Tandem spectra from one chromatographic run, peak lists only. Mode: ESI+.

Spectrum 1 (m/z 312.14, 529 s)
Weak (≤ 10 %): [168.1546, 215.0873, 242.0844, 248.1180, 250.1420, 252.1140, 267.2204, 270.1033, 277.0757, 280.0355, 284.0647, 303.2122]
Medium (10–30 %): [186.0654, 266.1359, 268.1354, 276.0838, 295.0736]
Very strong (> 70 %): [294.1463]

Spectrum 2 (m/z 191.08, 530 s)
Weak (≤ 10 %): [113.8645, 131.1329, 134.9425, 144.9009, 149.0516, 149.8528, 161.0645, 162.9951, 167.9120, 174.1004]
Medium (10–30 %): [173.0195]
Very strong (> 70 %): [146.9616]

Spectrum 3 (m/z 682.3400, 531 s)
Weak (≤ 10 %): [470.0407, 528.3701, 600.7766, 602.3788, 611.0854, 618.2698, 637.2018, 639.2923, 647.1764, 650.1724, 651.4407, 665.5778]
Medium (10–30 %): [620.1395, 638.1666, 646.1193, 663.3474, 665.0367]
Very strong (> 70 %): [664.1252]

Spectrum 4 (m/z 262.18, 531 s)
Weak (≤ 10 %): [110.0549, 162.0151, 175.0428, 188.1324, 192.1982, 202.1314, 203.1511, 204.1477, 216.9755, 219.0333, 220.0297, 225.9336, 230.1751, 234.1668]
Medium (10–30 %): [216.0441, 218.1125, 245.0853]
Very strong (> 70 %): [244.0826]

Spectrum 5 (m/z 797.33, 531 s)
Weak (≤ 10 %): [598.9867, 626.4706, 655.0839, 673.0201, 691.4735, 721.3819, 729.1617, 733.1895, 735.0201, 765.9494, 775.6351, 778.4642, 780.5624, 781.1279]
Medium (10–30 %): [751.2159, 761.2124]
Strong (30–70 %): [753.2135]
Very strong (> 70 %): [779.1077]

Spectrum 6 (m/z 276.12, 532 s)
Weak (≤ 10 %): [174.0620, 188.0558, 190.1999, 202.1511, 204.1922, 216.0394, 217.0725, 231.0894, 233.1072, 234.1087, 240.0949, 244.0228, 248.2052, 257.1923, 259.1115]
Medium (10–30 %): [230.0303, 232.0298]
Very strong (> 70 %): [258.0766]

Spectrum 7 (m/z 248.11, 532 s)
Weak (≤ 10 %): [162.2052, 202.0164, 231.0531]
Very strong (> 70 %): [229.0963, 230.1146]

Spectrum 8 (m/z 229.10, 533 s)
Weak (≤ 10 %): [123.8706, 127.0278, 140.9362, 151.0048, 152.0281, 183.0267, 193.0636, 210.0694, 211.9971]
Medium (10–30 %): [98.9263, 166.9902, 168.9385, 184.0451, 186.0963, 187.0148]
Strong (30–70 %): [168.0476, 201.0503]
Very strong (> 70 %): [211.0263]

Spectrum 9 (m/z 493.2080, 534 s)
Weak (≤ 10 %): [413.1981, 431.1767, 432.9933, 439.2698, 447.2164, 448.2205, 450.2208, 457.2231, 458.0908, 461.1193, 474.3935, 483.5547, 484.5140]
Medium (10–30 %): [229.1097, 449.2080, 476.1247]
Very strong (> 70 %): [247.0424, 475.1270]

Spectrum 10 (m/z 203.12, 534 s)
Weak (≤ 10 %): [131.1148, 143.0078, 147.0222, 157.0954, 157.9536, 159.9443, 160.9766, 166.9840, 171.0554, 173.1829, 174.1770, 193.8222]
Medium (10–30 %): [145.9355, 159.0849, 186.0294]
Strong (30–70 %): [185.0214, 188.1013]
Very strong (> 70 %): [175.0679]

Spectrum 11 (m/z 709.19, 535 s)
Weak (≤ 10 %): [476.9258, 602.1997, 646.0781, 649.1102, 653.6865, 663.2341, 670.0926, 686.5557, 692.5157, 700.2576]
Medium (10–30 %): [647.1710, 664.2943, 665.2278, 672.1614, 673.1853, 690.3625, 691.9869]
Very strong (> 70 %): [691.1446]

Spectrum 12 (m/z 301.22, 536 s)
Weak (≤ 10 %): [183.0405, 227.0000, 237.1155, 239.0860, 240.1233, 241.0925, 256.0639, 258.0649, 259.0988, 265.1349, 273.0334]
Medium (10–30 %): [200.0267, 242.1161, 255.1049, 257.0541, 284.0459]
Strong (30–70 %): [201.0587]
Very strong (> 70 %): [283.1234]

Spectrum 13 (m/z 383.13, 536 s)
Weak (≤ 10 %): [309.0330, 319.2475, 321.2271, 323.0478, 324.3869, 325.0883, 338.1055, 340.2860, 348.0515, 351.0528, 355.1077, 364.3449, 373.8311]
Medium (10–30 %): [337.0013, 339.1413, 347.1721, 366.2194]
Very strong (> 70 %): [365.2029]

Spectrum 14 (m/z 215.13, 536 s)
Weak (≤ 10 %): [152.9653, 153.9968, 155.0417, 156.0019, 161.0654, 168.1723, 171.0011, 172.0974, 178.9804, 180.0612, 183.0529, 185.1188, 196.1720]
Medium (10–30 %): [169.0590, 173.0154, 187.0561, 197.9836]
Very strong (> 70 %): [197.0000]

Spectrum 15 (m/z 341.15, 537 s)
Weak (≤ 10 %): [166.1252, 242.0176, 277.1545, 279.1538, 280.0949, 281.1431, 295.0274, 298.1385, 309.2280, 313.0235, 331.9143]
Medium (10–30 %): [100.0027, 297.0931, 304.9530, 322.3044, 324.0491]
Strong (30–70 %): [323.1097]
Very strong (> 70 %): [296.0481]

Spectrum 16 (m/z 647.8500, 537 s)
Weak (≤ 10 %): [566.3650, 567.1631, 571.4252, 585.2115, 586.4296, 593.1639, 594.0859, 602.2610, 606.9240, 617.2286, 631.0322, 638.4598]
Medium (10–30 %): [603.1828, 604.2426, 611.2194, 612.1220]
Strong (30–70 %): [630.1820]
Very strong (> 70 %): [629.1851]

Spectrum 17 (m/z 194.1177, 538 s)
Weak (≤ 10 %): [112.0253, 124.1403, 124.9705, 133.9411, 135.1094, 136.0139, 138.0318, 149.1773, 149.9774, 151.1923, 151.9869, 152.9377, 176.9861, 179.1495]
Medium (10–30 %): [148.0506, 165.9553]
Very strong (> 70 %): [175.9830]

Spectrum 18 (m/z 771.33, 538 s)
Weak (≤ 10 %): [625.1095, 689.3357, 690.2606, 691.3426, 708.9394, 710.3875, 716.8838, 718.1232, 728.3326, 736.9523, 738.5251, 753.7095, 754.2562, 756.0799]
Medium (10–30 %): [727.2708, 735.2574, 761.7732]
Very strong (> 70 %): [753.0921]

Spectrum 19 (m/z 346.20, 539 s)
Weak (≤ 10 %): [202.1384, 216.1379, 248.1681, 272.1118, 274.1890, 282.1380, 286.1439, 301.1569, 311.0526, 314.2653, 318.3304, 327.2712]
Medium (10–30 %): [284.1768, 300.2338, 302.2024, 310.1419]
Strong (30–70 %): [329.0330]
Very strong (> 70 %): [328.1171]

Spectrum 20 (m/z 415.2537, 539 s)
Weak (≤ 10 %): [351.0957, 353.1622, 354.1870, 370.1486, 387.2133, 396.3413]
Medium (10–30 %): [176.9527, 220.9397, 264.9891, 309.1990, 327.1265, 369.0890, 371.1651, 372.1602, 379.0385]
Strong (30–70 %): [132.9348, 398.0862]
Very strong (> 70 %): [397.1109]

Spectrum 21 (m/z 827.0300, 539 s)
Weak (≤ 10 %): [687.4447, 710.1975, 738.3740, 773.2049, 794.2398]
Medium (10–30 %): [634.2663, 746.3077, 755.2245, 764.2465, 765.0572, 781.1185, 782.1993, 783.3922, 790.1475, 791.2281, 810.0830]
Very strong (> 70 %): [808.2143, 809.1135]

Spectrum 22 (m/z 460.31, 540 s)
Weak (≤ 10 %): [177.0093, 220.9562, 309.0100, 327.1407, 371.1962, 380.1286, 396.1723, 397.1147, 398.2071, 414.1382, 416.2611, 417.2236, 424.1192, 425.1915, 441.2781]
Medium (10–30 %): [442.1578, 443.1551]
Very strong (> 70 %): [415.1625]

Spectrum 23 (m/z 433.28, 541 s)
Weak (≤ 10 %): [354.2026, 370.1875, 371.1543, 372.4157, 374.2825, 387.1183, 388.3074, 389.1389, 390.1977, 397.2297, 398.1984, 401.1707, 405.2032, 414.1267]
Very strong (> 70 %): [415.1286, 416.2012]

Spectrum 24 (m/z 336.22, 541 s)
Weak (≤ 10 %): [222.1072, 236.0480, 246.1344, 250.1621, 272.1472, 274.1444, 276.2284, 289.1942, 291.1211, 292.1979, 301.1709, 304.0804, 308.1486, 317.2544]
Medium (10–30 %): [290.1107, 300.1156, 319.1500]
Very strong (> 70 %): [318.0792]

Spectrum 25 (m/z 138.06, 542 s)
Weak (≤ 10 %): [55.9167, 67.0680, 68.9241, 78.9463, 95.0086, 108.0723, 122.0044, 122.9049]
Medium (10–30 %): [110.8821, 120.9193]
Strong (30–70 %): [96.9341, 110.0144]
Very strong (> 70 %): [95.9570, 120.0332]

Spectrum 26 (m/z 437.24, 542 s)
Weak (≤ 10 %): [332.2423, 373.1320, 374.9909, 376.1896, 377.0579, 378.1317, 394.0968, 400.2832, 402.1825, 405.1230, 427.7124]
Medium (10–30 %): [391.1665, 392.1412, 393.1058, 401.1873]
Strong (30–70 %): [418.3116, 420.1613]
Very strong (> 70 %): [419.1728]

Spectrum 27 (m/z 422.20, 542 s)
Weak (≤ 10 %): [173.0401, 227.0999, 267.1117, 319.1280, 341.1661, 342.2312, 360.1377, 362.1403, 376.2703, 377.1802, 387.1613, 403.3023]
Medium (10–30 %): [156.0288, 363.1342, 378.1428, 386.1690, 405.0664]
Very strong (> 70 %): [404.1765]

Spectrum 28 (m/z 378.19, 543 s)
Weak (≤ 10 %): [247.1219, 290.2314, 314.1195, 315.0136, 316.2083, 318.1300, 331.1841, 333.2132, 335.2621, 342.1223, 343.0544, 346.1281, 369.2335]
Medium (10–30 %): [332.2028, 334.2100, 359.1389, 361.0763]
Very strong (> 70 %): [360.1513]

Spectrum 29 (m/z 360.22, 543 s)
Weak (≤ 10 %): [188.1943, 214.1481, 216.1577, 280.1547, 286.1094, 296.1661, 300.1893, 315.1518, 317.1458, 325.0081, 332.0823, 341.1566]
Medium (10–30 %): [298.1759, 314.1936, 316.1453, 324.2106]
Strong (30–70 %): [343.0632]
Very strong (> 70 %): [342.1980]

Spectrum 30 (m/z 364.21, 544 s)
Weak (≤ 10 %): [212.2176, 300.1312, 301.1726, 302.0767, 304.1549, 305.1850, 306.2550, 319.1080, 328.9619, 331.9393, 336.0248, 354.7225]
Medium (10–30 %): [318.0998, 320.0851, 328.1538, 345.2435, 347.1364]
Very strong (> 70 %): [346.1250]

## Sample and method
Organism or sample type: Spheciospongia vesparium
Acquired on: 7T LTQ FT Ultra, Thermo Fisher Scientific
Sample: treatment: inhalant reef water; setting: near-shore hard bottom reef; method: reverse phase LC, positive ESI, FT-ICR; material: seawater dissolved organic matter extract
Data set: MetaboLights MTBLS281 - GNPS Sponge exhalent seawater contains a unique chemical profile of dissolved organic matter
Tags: Coral reef sea water
Accession: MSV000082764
